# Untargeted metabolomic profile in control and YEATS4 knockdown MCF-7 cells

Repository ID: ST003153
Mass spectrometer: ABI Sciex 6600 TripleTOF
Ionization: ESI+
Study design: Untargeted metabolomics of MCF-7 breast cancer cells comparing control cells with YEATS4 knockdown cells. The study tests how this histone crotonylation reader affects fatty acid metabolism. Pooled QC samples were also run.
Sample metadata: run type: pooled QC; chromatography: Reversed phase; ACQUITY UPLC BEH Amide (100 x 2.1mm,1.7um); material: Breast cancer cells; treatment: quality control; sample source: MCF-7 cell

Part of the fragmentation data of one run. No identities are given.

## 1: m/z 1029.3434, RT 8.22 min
1029.336:100 1009.535:75 1009.923:75 1019.472:75 215.096:50 807.350:50 993.754:50 993.953:50 994.148:50 994.365:50

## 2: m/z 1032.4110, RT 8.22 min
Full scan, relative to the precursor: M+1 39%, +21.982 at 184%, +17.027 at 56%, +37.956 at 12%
1032.418:100 1014.417:61 993.541:59 546.221:56 204.088:49 222.108:49 384.162:49 852.296:49 870.349:48 325.131:39

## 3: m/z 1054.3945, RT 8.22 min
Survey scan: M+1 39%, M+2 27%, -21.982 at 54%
1054.385:100 1032.395:2 384.176:2 184.077:1 204.098:1 282.833:1 708.278:1 746.481:1 781.969:1 852.308:1

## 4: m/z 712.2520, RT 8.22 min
106.060:100 662.872:67 164.815:33 172.096:33 179.051:33 186.096:33 202.101:33 208.068:33 217.092:33 218.772:33

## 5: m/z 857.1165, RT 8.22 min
828.115:100 827.962:60 828.301:36 828.467:36 357.900:24 648.782:24 659.190:24 712.068:24 712.409:24 735.357:24

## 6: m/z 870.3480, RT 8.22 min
827.954:100 828.140:87 222.106:68 204.090:49 384.165:39 828.297:29 366.157:20 546.205:20 690.273:20 827.812:20

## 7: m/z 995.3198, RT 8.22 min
995.323:100 204.906:11 673.845:11 827.962:11 828.123:11 828.305:11 828.447:11 201.915:6 204.098:6 223.209:6

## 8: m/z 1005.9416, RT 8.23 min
995.305:100 1005.948:100 995.576:60 147.122:40 828.285:40 844.102:40 986.316:40 993.736:40 995.079:40 995.811:40

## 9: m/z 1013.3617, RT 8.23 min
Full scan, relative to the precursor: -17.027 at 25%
993.741:100 1013.370:97 993.541:40 993.940:15 993.360:11 994.170:11 188.954:7 994.343:7 1005.743:7 1005.952:7

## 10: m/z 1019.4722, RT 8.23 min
993.758:100 1013.374:100 993.559:75 993.949:75 994.130:75 384.851:50 842.176:50 960.948:50 995.057:50 995.332:50

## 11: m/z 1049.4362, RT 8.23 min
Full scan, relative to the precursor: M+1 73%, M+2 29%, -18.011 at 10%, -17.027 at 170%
1032.396:100 870.345:63 1014.394:55 222.108:52 384.162:28 546.214:22 204.094:20 708.289:16 852.357:16 325.128:13

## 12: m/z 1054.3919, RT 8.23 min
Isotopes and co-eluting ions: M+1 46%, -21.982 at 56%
1054.394:100 1014.412:1 242.277:1 282.752:1 342.848:1 355.077:1 511.762:1 562.670:1 603.161:1 712.683:1

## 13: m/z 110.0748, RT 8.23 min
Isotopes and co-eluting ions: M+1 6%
56.053:100 83.065:100 82.057:80 93.047:60 55.044:40 66.034:40 81.046:40 110.076:40 43.044:20 54.018:20

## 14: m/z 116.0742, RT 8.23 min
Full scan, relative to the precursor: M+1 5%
70.067:100 43.054:4 98.987:4 46.937:2 58.976:2 65.022:2 68.053:2 80.969:2 82.055:2 106.891:2

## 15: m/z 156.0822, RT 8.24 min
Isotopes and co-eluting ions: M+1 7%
110.076:100 83.063:78 93.047:39 82.054:19 84.084:19 56.051:12 95.063:10 81.046:9 68.050:6 66.037:2

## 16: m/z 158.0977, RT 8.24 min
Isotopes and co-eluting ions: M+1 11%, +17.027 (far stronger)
110.074:100 83.064:38 70.067:20 93.046:20 84.082:16 98.098:16 95.064:13 58.064:9 81.046:9 82.059:9

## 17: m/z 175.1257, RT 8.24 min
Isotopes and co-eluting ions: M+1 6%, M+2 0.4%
70.068:100 60.056:7 116.072:2 130.102:2

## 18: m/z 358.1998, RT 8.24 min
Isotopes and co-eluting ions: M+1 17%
184.079:100 70.068:82 175.128:12 86.099:5 60.058:4 125.003:3 116.074:3 130.102:2

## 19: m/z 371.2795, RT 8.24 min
184.079:100 371.279:55 197.172:34 129.059:27 101.060:20 111.047:20 175.122:20 60.010:14 84.083:14 139.042:14

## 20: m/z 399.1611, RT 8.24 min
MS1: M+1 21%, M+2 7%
250.102:100 136.067:65 97.031:37 102.059:32 298.103:8 74.063:5 56.051:4 145.034:3 69.037:2 264.106:2

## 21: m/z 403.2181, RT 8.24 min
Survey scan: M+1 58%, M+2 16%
250.100:100 136.067:74 258.194:38 332.144:29 97.028:23 287.020:17 102.062:11 157.011:11 288.145:11 298.113:11

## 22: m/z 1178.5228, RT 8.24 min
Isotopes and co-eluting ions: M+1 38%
235.017:100 305.022:100 969.992:100 193.920:50 195.114:50 195.770:50 200.958:50 204.805:50 217.147:50 227.284:50

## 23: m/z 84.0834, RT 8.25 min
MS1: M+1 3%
56.051:100 84.084:76 41.040:29 42.038:15 68.051:13 55.054:10 69.061:10 43.018:5 54.037:5 65.042:5

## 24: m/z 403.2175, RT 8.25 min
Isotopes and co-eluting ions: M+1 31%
258.195:100 332.135:44 403.218:29 357.241:18 69.035:12 72.083:12 84.084:12 156.151:12 187.120:12 229.149:12

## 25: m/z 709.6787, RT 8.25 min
106.051:100 655.782:84 655.977:83 655.574:63 661.571:43 707.385:41 707.542:40 661.372:33 60.046:29 656.171:27

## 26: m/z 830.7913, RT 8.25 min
830.788:100 810.449:32 810.625:17 655.793:9 655.984:9 655.577:7 707.251:7 810.785:7 147.115:5 635.379:5

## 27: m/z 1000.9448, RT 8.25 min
1000.945:100 830.792:52 830.634:9 830.966:9 831.124:7 72.081:5 85.022:5 142.937:5 147.112:5 265.229:5

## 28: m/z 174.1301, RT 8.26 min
70.069:100 84.084:100 101.019:100 93.073:75 114.062:75 41.041:50 55.056:50 59.064:50 68.052:50 71.072:50

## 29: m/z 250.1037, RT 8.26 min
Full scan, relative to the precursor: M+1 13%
97.032:100 136.065:75 175.065:50 250.105:50 70.071:25 80.074:25 84.084:25 86.032:25 93.066:25 98.067:25

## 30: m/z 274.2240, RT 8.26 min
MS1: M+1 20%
84.047:100 257.195:100 102.056:67 112.110:67 129.144:67 74.059:33 94.131:33 116.076:33 136.936:33 144.103:33

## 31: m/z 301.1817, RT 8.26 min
72.081:100 85.078:100 146.030:80 156.153:80 184.077:60 70.064:40 104.112:40 257.191:40 51.049:20 61.039:20

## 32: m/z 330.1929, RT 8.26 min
184.083:100 86.101:8 125.003:8 217.071:6 72.082:4 98.986:4 255.050:4 285.904:4 43.039:2 60.084:2

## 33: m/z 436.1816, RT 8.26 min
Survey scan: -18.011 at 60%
262.062:100 184.079:37 86.096:15 64.011:7 131.948:7 156.874:7 175.120:7 244.045:7 262.854:7 285.092:7

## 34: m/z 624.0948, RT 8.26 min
106.051:100 262.064:100 295.117:100 60.045:50 70.067:50 84.051:50 86.097:50 101.073:50 102.056:50 146.878:50

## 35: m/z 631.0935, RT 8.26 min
147.117:100 70.069:80 86.100:60 169.138:60 240.144:40 120.083:20 129.074:20 142.967:20 145.072:20 157.108:20

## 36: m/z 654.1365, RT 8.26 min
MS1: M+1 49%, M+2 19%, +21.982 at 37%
508.025:100 136.067:34 184.079:23 259.047:23 373.091:23 70.069:11 109.092:11 113.964:11 125.008:11 147.117:11

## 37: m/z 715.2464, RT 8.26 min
106.050:100 508.018:100 70.069:67 86.109:33 102.060:33 127.016:33 147.119:33 204.096:33 221.100:33 236.275:33

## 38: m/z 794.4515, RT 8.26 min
794.453:100 86.096:67 578.925:67 579.466:67 661.372:67 715.253:67 715.666:67 763.193:67 72.084:33 126.058:33

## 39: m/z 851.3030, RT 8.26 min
794.612:100 851.308:63 204.100:47 794.450:47 147.187:31 256.866:31 559.479:31 794.945:31 831.517:31 835.294:31

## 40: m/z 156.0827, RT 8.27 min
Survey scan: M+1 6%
110.076:100 83.064:65 93.048:38 82.057:17 81.045:10 56.052:8 95.063:8 68.052:4 66.035:3

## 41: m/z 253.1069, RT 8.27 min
110.076:100 83.065:34 93.051:18 81.048:11 95.064:11 57.071:8 56.053:5 68.053:5 70.063:5 82.060:5

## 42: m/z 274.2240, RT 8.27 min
84.083:100 112.116:100 274.225:100 144.108:75 59.041:50 74.066:50 99.057:50 114.093:50 129.138:50 140.108:50

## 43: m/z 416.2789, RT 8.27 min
46.067:100 129.055:100 71.090:67 171.846:67 399.240:67 57.072:33 74.027:33 85.108:33 85.873:33 95.092:33

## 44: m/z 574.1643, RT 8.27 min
428.055:100 136.072:40 43.995:20 70.065:20 84.082:20 94.075:20 102.063:20 105.961:20 116.042:20 129.107:20

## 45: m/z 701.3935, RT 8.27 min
60.957:100 428.061:100 70.065:50 89.995:50 173.865:50 245.910:50 252.231:50 253.098:50 267.129:50 288.033:50

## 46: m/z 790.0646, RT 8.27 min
70.067:100 350.689:100 357.655:100 773.378:100 61.014:50 86.105:50 109.853:50 133.111:50 140.154:50 154.891:50

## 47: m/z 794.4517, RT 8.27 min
70.068:100 790.109:100 165.954:50 185.074:50 186.073:50 230.128:50 240.756:50 253.107:50 255.928:50 267.876:50

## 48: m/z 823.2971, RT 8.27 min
823.298:100 794.456:50 794.623:50 794.777:50 358.858:33 564.582:33 794.274:33 794.956:33 138.030:17 151.179:17

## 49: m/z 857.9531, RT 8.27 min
823.628:100 823.298:49 823.459:49 195.917:25 220.219:25 794.270:25 823.814:25 828.455:25 828.645:25 839.653:25

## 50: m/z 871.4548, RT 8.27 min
823.628:100 828.633:75 871.452:75 747.011:50 823.467:50 828.459:50 855.285:50 857.473:50 158.954:25 161.873:25

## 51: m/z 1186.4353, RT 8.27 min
1081.791:100 1186.448:100 194.990:50 199.240:50 199.891:50 228.133:50 247.135:50 255.734:50 266.253:50 270.253:50

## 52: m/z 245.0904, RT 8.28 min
142.037:100 81.999:67 135.029:67 139.067:67 185.066:67 50.004:33 50.987:33 70.068:33 80.047:33 83.976:33

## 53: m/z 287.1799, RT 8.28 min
70.067:100 42.976:50 44.051:50 54.916:50 56.964:50 60.082:50 62.056:50 71.051:50 72.084:50 86.104:50

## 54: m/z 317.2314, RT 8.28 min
147.090:100 136.934:75 84.084:25 86.979:25 98.976:25 100.084:25 116.980:25 118.926:25 119.087:25 149.883:25

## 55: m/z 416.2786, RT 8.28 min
46.068:100 71.090:100 85.104:100 91.043:100 129.061:100 50.054:50 55.919:50 57.073:50 60.059:50 83.052:50

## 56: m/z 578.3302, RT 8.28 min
70.067:100 106.054:100 129.112:100 240.148:100 404.842:100 46.953:50 84.064:50 86.100:50 102.052:50 130.096:50

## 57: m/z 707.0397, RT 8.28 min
84.051:100 59.987:33 70.069:33 86.097:33 106.885:33 129.096:33 157.849:33 164.039:33 168.075:33 176.858:33

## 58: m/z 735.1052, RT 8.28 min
646.729:100 681.065:100 71.922:50 92.106:50 118.087:50 154.124:50 178.035:50 184.067:50 222.134:50 240.140:50

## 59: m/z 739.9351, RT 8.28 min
70.070:100 217.081:100 354.769:100 455.230:100 635.046:100 138.025:50 163.167:50 164.801:50 168.050:50 169.132:50

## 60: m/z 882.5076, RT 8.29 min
86.101:100 531.920:100 594.539:100 782.421:100 828.459:100 882.518:100 180.164:50 190.836:50 198.147:50 208.184:50

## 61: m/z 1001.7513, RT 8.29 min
145.012:100 882.360:100 883.124:100 213.754:50 244.010:50 249.838:50 251.892:50 260.240:50 274.940:50 276.109:50

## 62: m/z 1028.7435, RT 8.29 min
1001.549:100 1002.149:100 993.745:75 1001.753:75 755.018:50 830.544:50 993.563:50 1002.336:50 179.848:25 184.079:25

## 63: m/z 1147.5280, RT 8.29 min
679.412:100 786.578:100 882.836:100 993.953:100 1012.721:100 1051.147:100 201.017:50 212.238:50 214.118:50 215.940:50

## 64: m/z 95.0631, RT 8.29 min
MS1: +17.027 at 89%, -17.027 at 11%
42.038:100 68.053:100 71.961:100 41.041:86 45.058:86 45.995:86 46.954:86 49.064:86 51.026:86 51.904:86

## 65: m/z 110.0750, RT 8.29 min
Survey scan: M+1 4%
56.051:100 83.064:65 93.047:30 66.035:24 81.046:24 82.054:19 67.041:14 110.073:14 69.048:10 74.067:10

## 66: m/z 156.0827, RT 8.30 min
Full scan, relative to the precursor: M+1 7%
110.074:100 83.063:74 93.047:42 82.054:20 95.063:12 56.050:12 81.048:10 68.051:8 111.057:3

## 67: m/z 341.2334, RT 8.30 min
110.073:100 83.062:89 93.049:37 82.054:24 81.045:19 263.956:19 56.050:15 109.033:15 127.045:15 68.050:10

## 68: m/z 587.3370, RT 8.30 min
86.096:100 129.109:100 148.066:100 209.099:100 366.704:100 423.986:100 587.345:100 70.070:50 91.969:50 102.056:50

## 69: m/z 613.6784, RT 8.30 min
355.090:100 356.095:22 485.133:22 177.043:18 231.048:18 484.134:18 409.100:13 538.139:13 539.160:13 595.184:13

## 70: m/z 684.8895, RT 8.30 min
430.100:100 148.066:50 355.103:50 356.089:50 429.098:50 485.124:50 539.039:50 613.320:50 613.668:50 104.096:25

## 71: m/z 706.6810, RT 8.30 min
152.940:100 184.073:100 276.939:100 684.915:100 685.221:100 129.112:50 129.915:50 138.896:50 147.090:50 160.927:50

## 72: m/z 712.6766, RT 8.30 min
86.096:100 102.055:100 206.054:100 655.969:100 130.071:50 132.931:50 173.110:50 185.101:50 220.167:50 224.191:50

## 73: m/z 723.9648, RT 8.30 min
106.054:100 712.962:100 107.058:67 217.088:67 298.162:67 706.541:67 713.112:67 60.042:33 136.067:33 149.005:33

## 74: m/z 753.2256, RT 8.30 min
70.067:100 661.369:100 142.046:50 171.068:50 184.083:50 215.121:50 261.293:50 281.858:50 318.049:50 321.966:50

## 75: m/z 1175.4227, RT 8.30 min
1175.429:100 753.023:2 753.432:2 773.563:2 254.850:1 260.295:1 277.810:1 298.327:1 335.189:1 335.722:1

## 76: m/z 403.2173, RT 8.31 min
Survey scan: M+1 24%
258.190:100 332.140:40 403.221:30 187.114:20 288.145:17 357.223:17 359.228:16 305.027:13 349.180:12 385.210:12

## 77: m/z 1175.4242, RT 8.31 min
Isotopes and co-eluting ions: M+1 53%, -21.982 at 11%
1175.419:100 1171.774:1

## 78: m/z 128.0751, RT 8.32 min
55.056:100 82.068:76 54.038:8 128.078:8 53.042:4 70.068:4 82.871:4 86.064:4 101.058:4 110.894:4

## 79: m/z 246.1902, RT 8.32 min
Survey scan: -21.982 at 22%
84.084:100 56.051:6 67.053:6 64.928:3 125.085:3 185.173:3 197.868:3

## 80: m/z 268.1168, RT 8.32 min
223.985:100 136.064:57 250.992:24 73.030:12 152.060:12 196.971:12 251.988:12 59.051:6 65.028:6 70.041:6

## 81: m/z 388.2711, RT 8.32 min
129.058:100 111.051:19 57.073:14 139.047:10 223.985:10 379.291:10 46.067:5 71.091:5 76.040:5 83.049:5

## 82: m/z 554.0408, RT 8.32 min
376.093:100 197.820:67 371.017:67 91.015:33 92.897:33 111.116:33 121.910:33 125.962:33 139.093:33 145.161:33

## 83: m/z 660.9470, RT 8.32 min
658.881:100 659.364:100 40.962:50 43.016:50 70.065:50 77.961:50 84.022:50 129.106:50 130.045:50 155.178:50

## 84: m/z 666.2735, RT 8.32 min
429.048:100 526.076:100 70.068:67 163.065:67 325.121:67 428.070:67 430.064:67 487.194:67 544.095:67 129.015:33

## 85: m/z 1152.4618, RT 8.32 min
649.241:100 487.203:50 554.689:50 811.293:50 160.069:25 172.095:25 184.077:25 185.782:25 262.972:25 299.846:25

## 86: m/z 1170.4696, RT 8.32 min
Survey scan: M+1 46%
649.238:100 487.178:96 973.370:76 811.297:75 325.128:49 1153.426:31 1135.455:29 829.334:23 78.015:12 429.275:12

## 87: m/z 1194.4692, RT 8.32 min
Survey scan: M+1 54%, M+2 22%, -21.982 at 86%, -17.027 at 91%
1194.459:100 1032.392:87 649.241:54 1176.479:54 708.275:43 325.123:32 384.168:32 487.181:32 811.313:32 870.370:32

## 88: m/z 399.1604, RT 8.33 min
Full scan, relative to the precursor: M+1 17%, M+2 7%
250.102:100 136.067:56 97.031:32 102.057:26 298.111:6 56.050:5 145.036:4 163.048:3 74.059:3

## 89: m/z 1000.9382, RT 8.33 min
1000.936:100 250.100:67 136.065:28 97.031:17 102.062:17 72.888:11 84.043:11 86.099:11 166.093:11 215.905:11

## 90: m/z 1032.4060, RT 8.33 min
1001.131:100 1032.401:54 870.329:39 1014.377:35 204.092:27 222.111:27 384.168:16 459.236:16 528.228:16 546.248:16

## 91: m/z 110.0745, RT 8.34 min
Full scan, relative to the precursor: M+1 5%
56.051:100 83.063:72 93.046:56 82.053:37 66.036:32 81.045:24 67.040:8 110.072:8 69.047:5 42.034:3

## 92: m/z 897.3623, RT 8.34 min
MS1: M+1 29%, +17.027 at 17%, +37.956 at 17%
84.083:100 204.096:28 512.225:18 366.153:18 60.083:12 658.276:9 67.055:7 70.068:7 130.090:7 350.150:7

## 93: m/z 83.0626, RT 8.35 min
42.037:100 83.066:50 49.931:25 56.053:25 73.887:25 43.071:21 44.998:21 45.941:21 47.957:21 53.984:21

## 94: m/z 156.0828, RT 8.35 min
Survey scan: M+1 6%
110.075:100 83.063:63 93.047:41 82.054:20 56.050:13 95.062:9 81.046:9 68.051:3

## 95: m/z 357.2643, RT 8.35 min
357.266:100 229.160:75 70.067:50 84.082:50 142.090:50 198.169:50 207.119:50 242.152:50 57.042:25 72.080:25

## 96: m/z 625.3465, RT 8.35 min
86.098:100 126.869:100 129.100:100 149.106:100 154.967:100 176.145:100 185.109:100 204.054:100 220.020:100 224.154:100

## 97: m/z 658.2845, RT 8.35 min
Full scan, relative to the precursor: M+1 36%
204.090:100 366.158:38 168.070:28 186.085:28 138.070:19 466.870:19 658.280:19 43.058:9 83.018:9 98.061:9

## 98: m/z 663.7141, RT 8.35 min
428.054:100 524.090:54 136.065:38 542.092:26 232.094:19 86.099:8 70.067:6 444.112:6 72.081:4 112.027:4

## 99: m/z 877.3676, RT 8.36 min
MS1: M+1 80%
204.090:100 512.215:100 70.069:67 72.082:67 147.121:67 341.310:67 428.065:67 450.491:67 505.463:67 524.087:67

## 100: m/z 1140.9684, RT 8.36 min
80.890:100 213.128:100 234.034:100 294.943:100 366.166:100 729.672:100 749.873:100 916.709:100 1025.523:100 1140.952:100

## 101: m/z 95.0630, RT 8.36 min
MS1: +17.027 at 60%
42.036:100 68.055:100 95.063:100 41.039:50 66.980:50 78.037:50 43.055:43 44.029:43 47.036:43 49.009:43

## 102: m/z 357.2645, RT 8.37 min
357.262:100 142.088:24 229.166:24 70.067:18 72.083:18 84.084:18 124.076:12 168.090:12 184.073:12 195.827:12

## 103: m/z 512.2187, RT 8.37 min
138.063:100 168.075:100 186.085:100 204.096:100 206.066:100 357.260:100 104.059:50 108.027:50 123.051:50 126.052:50

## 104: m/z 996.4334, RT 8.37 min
204.092:100 366.155:100 512.230:60 255.065:40 350.155:40 365.037:40 594.299:40 658.271:40 731.293:40 946.773:40

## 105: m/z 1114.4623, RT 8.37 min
296.816:100 472.235:100 587.256:100 606.067:100 687.661:100 996.361:100 996.556:100 996.752:100 996.929:100 207.953:50

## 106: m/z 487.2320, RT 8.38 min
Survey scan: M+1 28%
163.113:100 128.078:20 145.099:17 307.161:17 85.030:16 487.234:15 325.177:13 205.125:9 147.119:9 428.006:8

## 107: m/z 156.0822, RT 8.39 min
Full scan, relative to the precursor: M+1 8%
110.074:100 83.063:61 93.047:37 82.054:16 56.050:10 95.063:9 81.046:9 68.051:4 66.035:2

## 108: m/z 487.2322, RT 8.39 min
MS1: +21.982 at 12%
163.113:100 110.073:40 128.073:35 83.062:29 145.101:26 325.172:20 487.225:17 271.139:16 307.166:14 85.030:13

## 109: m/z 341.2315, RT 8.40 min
263.951:100 86.101:60 323.034:57 127.045:50 244.177:50 46.065:40 70.069:40 87.103:40 98.986:40 109.032:40

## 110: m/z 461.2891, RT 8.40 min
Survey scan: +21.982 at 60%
461.283:100 444.263:49 355.180:32 390.210:32 184.081:25 230.192:25 60.022:16 149.020:16 154.178:16 176.122:16

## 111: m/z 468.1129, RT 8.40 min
136.065:100 152.062:29 348.086:29 117.041:19 130.091:19 144.070:19 174.119:19 177.124:19 184.081:19 206.068:19

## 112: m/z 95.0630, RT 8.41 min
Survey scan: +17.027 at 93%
68.057:100 40.064:86 43.049:86 44.024:86 45.907:86 47.944:86 49.971:86 51.911:86 64.068:86 64.968:86

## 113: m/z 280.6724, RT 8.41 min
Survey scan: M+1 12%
60.045:100 84.079:100 70.069:67 102.059:67 149.034:67 150.034:67 151.038:67 178.083:67 79.006:33 95.062:33

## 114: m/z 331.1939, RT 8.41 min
98.990:100 85.083:40 156.153:40 46.063:20 70.069:20 84.078:20 93.020:20 100.991:20 138.996:20 147.114:20

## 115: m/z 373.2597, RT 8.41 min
373.265:100 343.247:61 228.176:46 123.066:31 158.087:31 245.156:31 48.058:15 70.062:15 72.083:15 84.084:15

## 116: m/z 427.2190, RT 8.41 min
244.048:100 100.082:43 137.072:43 171.150:43 86.096:28 122.078:28 136.070:28 271.991:28 306.020:28 329.020:28

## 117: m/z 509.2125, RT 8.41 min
509.217:100 136.069:35 244.050:35 302.021:35 330.125:35 70.067:18 80.102:18 95.027:18 137.072:18 147.115:18

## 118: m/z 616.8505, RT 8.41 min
161.027:100 60.044:50 155.113:50 156.062:50 193.232:50 197.833:50 282.059:50 322.075:50 340.143:50 353.273:50
